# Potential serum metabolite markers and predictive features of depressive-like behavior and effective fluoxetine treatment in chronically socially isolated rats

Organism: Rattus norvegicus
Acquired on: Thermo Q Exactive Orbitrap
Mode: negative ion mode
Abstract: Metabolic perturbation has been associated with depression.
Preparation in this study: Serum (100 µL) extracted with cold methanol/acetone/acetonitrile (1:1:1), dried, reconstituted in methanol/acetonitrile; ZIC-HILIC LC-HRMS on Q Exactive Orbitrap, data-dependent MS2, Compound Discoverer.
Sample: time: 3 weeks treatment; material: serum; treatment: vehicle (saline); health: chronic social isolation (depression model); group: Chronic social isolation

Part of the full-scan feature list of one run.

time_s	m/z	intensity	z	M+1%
1074	161.8435	8.2e3	-	-
1077	116.9085	2.3e5	-	-
1077	293.1354	3.4e4	-	-
1077	252.1024	2.8e4	-	-
1077	114.9354	1.0e4	-	-
1077	221.0307	8.7e3	-	-
1084	89.0031	5.7e4	-	-
1084	342.9572	9.0e3	-	-
1087	187.1095	5.7e4	-	-
1087	375.1385	4.8e4	-	-
1087	315.1653	2.4e4	-	-
1087	419.1653	1.0e4	-	-
1087	365.1094	9.7e3	-	-
1090	230.1261	2.2e4	-	-
1090	443.1258	1.1e4	-	-
1090	80.9172	9.9e3	-	-
1094	89.0473	5.7e4	-	-
1097	61.9883	5.1e5	-	-
1097	88.9890	8.1e3	-	-
1100	75.0090	3.9e5	-	-
1100	89.0225	2.8e5	-	-
1100	129.0207	2.8e4	-	-
1100	292.9866	1.9e4	-	-
1100	112.9829	1.5e4	-	-
1100	238.9319	1.0e4	-	-
1100	346.9683	8.2e3	-	-
1104	103.0411	5.3e5	-	-
1104	101.0254	2.9e5	-	-
1104	86.0002	1.4e5	-	-
1104	89.0415	1.2e4	-	-
1104	110.0010	8.2e3	-	-
1104	121.9145	8.2e3	-	-
1107	129.0571	3.1e5	-	-
1107	138.8614	3.0e4	-	-
1107	316.9477	3.0e4	-	-
1107	256.9368	1.4e4	-	-
1107	384.9354	1.4e4	-	-
1107	360.9740	1.1e4	-	-
1107	394.8906	9.2e3	-	-
1107	103.9212	8.6e3	-	-
1107	452.9226	8.4e3	-	-
1107	115.9221	8.2e3	-	-
1107	185.0829	7.9e3	-	-
1110	89.0475	5.6e4	-	-
1110	89.0346	3.9e4	-	-
1110	121.9454	2.6e4	-	-
1110	180.9005	2.5e4	-	-
1110	171.9479	1.7e4	-	-
1110	77.0157	1.6e4	-	-
1110	302.9418	1.3e4	-	-
1114	116.9085	2.1e5	-	-
1114	112.9910	1.4e4	-	-
1114	87.0123	9.0e3	-	-
1117	324.9240	2.3e4	-	-
1117	112.0417	1.3e4	-	-
1120	326.9033	1.3e4	-	-
1120	160.0229	7.9e3	-	-
1124	134.8663	3.8e5	-	-
1124	136.8643	1.7e5	-	-
1124	155.8753	1.6e5	-	-
1124	145.0518	4.4e4	-	-
1124	306.9190	1.1e4	-	-
1124	140.0114	9.4e3	-	-
1127	337.0128	1.0e4	-	-
1127	169.0878	9.1e3	-	-
1130	89.0027	6.0e4	-	-
1134	300.9626	1.1e4	-	-
1137	89.0153	4.0e4	-	-
1137	115.0162	2.2e4	-	-
1140	75.0090	3.7e5	-	-
1140	129.0570	2.8e5	-	-
1140	141.0570	8.2e3	-	-
1143	89.0339	4.9e4	-	-
1143	91.0020	2.9e4	-	-
1143	127.9406	1.3e4	-	-
1143	112.9837	1.3e4	-	-
1143	176.8442	1.1e4	-	-
1147	130.9312	5.9e4	-	-
1147	122.8996	1.2e4	-	-
1150	129.0206	2.6e4	-	-
1153	101.0254	2.5e5	-	-
1153	112.9829	1.5e4	-	-
1153	170.9451	1.1e4	-	-
1153	224.0781	1.0e4	-	-
1153	186.9237	9.6e3	-	-
1157	118.9054	2.3e5	-	-
1157	89.0474	6.6e4	-	-
1157	240.9468	1.3e4	-	-
1157	580.2785	9.2e3	-	-
1160	103.0411	5.4e5	-	-
1160	116.9085	2.4e5	-	-
1160	117.0571	9.4e4	1	9
1160	89.0154	5.0e4	-	-
1160	89.0483	4.7e4	-	-
1160	77.0157	1.3e4	-	-
1163	129.0207	2.7e4	-	-
1167	368.9500	9.3e3	-	-
1167	153.0317	8.2e3	-	-
1173	86.0002	1.4e5	-	-
1173	89.0139	1.8e4	-	-
1173	232.9756	1.7e4	-	-
1173	89.0073	1.7e4	-	-
1176	126.9372	5.0e5	-	-
1176	128.9343	3.4e5	-	-
1176	89.0024	6.1e4	-	-
1176	82.9464	2.1e4	-	-
1176	269.0253	1.2e4	-	-
1180	116.9085	2.5e5	-	-
1180	120.9025	8.5e4	-	-
1180	89.0335	5.4e4	-	-
1180	112.9911	1.4e4	-	-
1180	91.0073	1.3e4	-	-
1183	75.0090	3.5e5	-	-
1183	118.9054	2.6e5	-	-
1183	71.0139	8.3e4	-	-
1183	89.0173	2.7e4	-	-
1183	87.0082	1.7e4	-	-
1183	84.9436	1.5e4	-	-
1183	164.8919	1.5e4	-	-
1183	112.9827	1.5e4	-	-
1183	77.0157	1.3e4	-	-
1186	89.0342	3.1e4	-	-
1190	101.0254	2.3e5	-	-
1190	123.0294	1.0e4	-	-
1190	191.0206	8.5e3	-	-
1193	118.9054	2.2e5	-	-
1193	86.0002	1.1e5	-	-
1193	233.1549	1.2e4	-	-
1196	129.0570	2.9e5	-	-
1196	136.0415	1.5e4	-	-
1196	174.9472	1.3e4	-	-
1203	146.9624	4.6e5	1	2
1203	164.9282	4.7e4	-	-
1203	191.9471	2.6e4	-	-
1203	166.9252	1.8e4	-	-
1203	235.9727	1.1e4	-	-
1203	182.9467	1.1e4	-	-
1203	199.8874	9.9e3	-	-
1203	216.9671	8.1e3	-	-
1206	118.9675	1.1e5	-	-
1206	174.9491	3.4e4	-	-
1206	330.9959	1.8e4	-	-
1206	130.9668	1.7e4	-	-
1206	416.9276	1.7e4	-	-
1206	372.9014	1.5e4	-	-
1206	197.0229	1.4e4	-	-
1206	193.8778	1.1e4	-	-
1206	168.8765	9.0e3	-	-
1206	88.0412	8.8e3	-	-
1209	218.9827	2.3e5	1	7
1209	86.0002	1.2e5	-	-
1209	304.9139	9.7e4	1	4
1209	178.9499	8.8e4	-	-
1209	320.8863	5.4e4	1	8
1209	348.9402	3.4e4	-	-
1209	77.0157	1.4e4	-	-
1209	388.8738	1.2e4	-	-
1209	392.9662	1.1e4	-	-
1209	484.9147	1.1e4	-	-
1209	386.8945	9.5e3	-	-
1209	177.9531	9.5e3	-	-
1209	150.9552	9.0e3	-	-
1209	272.0890	7.9e3	-	-
1213	121.0308	1.1e5	-	-
1213	188.9725	8.9e4	-	-
1213	242.9435	7.2e4	-	-
1213	286.9696	4.2e4	-	-
1213	174.9649	3.2e4	-	-
1213	174.9507	2.8e4	-	-
1213	208.9540	1.5e4	-	-
1213	310.9309	1.5e4	-	-
1213	174.9672	1.2e4	-	-
1213	434.8720	8.7e3	-	-
1213	460.9537	8.5e3	-	-
1213	172.9775	8.2e3	-	-
1213	452.9221	7.9e3	-	-
1216	89.0344	3.5e4	-	-
1219	354.9571	1.4e4	-	-
1219	398.9833	9.2e3	-	-
1219	310.8573	9.1e3	-	-
1219	318.9296	8.7e3	-	-
1223	263.0084	2.7e4	-	-
1223	318.9071	1.7e4	-	-
1223	221.9928	8.4e3	-	-
1229	116.9085	2.3e5	-	-
1232	89.0418	1.2e4	-	-
1232	174.8297	8.9e3	-	-
1236	101.0254	1.9e5	-	-
1236	89.0027	5.6e4	-	-
1236	89.0344	4.1e4	-	-
1236	245.8746	7.9e3	-	-
1239	160.8430	3.6e5	-	-
1239	129.0571	3.0e5	-	-
1239	168.8372	3.6e4	-	-
1239	172.8309	2.5e4	-	-
1242	170.8342	4.1e4	-	-
1249	101.0255	1.8e5	-	-
1252	160.8430	3.6e5	-	-
1252	75.0090	3.4e5	-	-
1252	103.9532	1.1e4	-	-
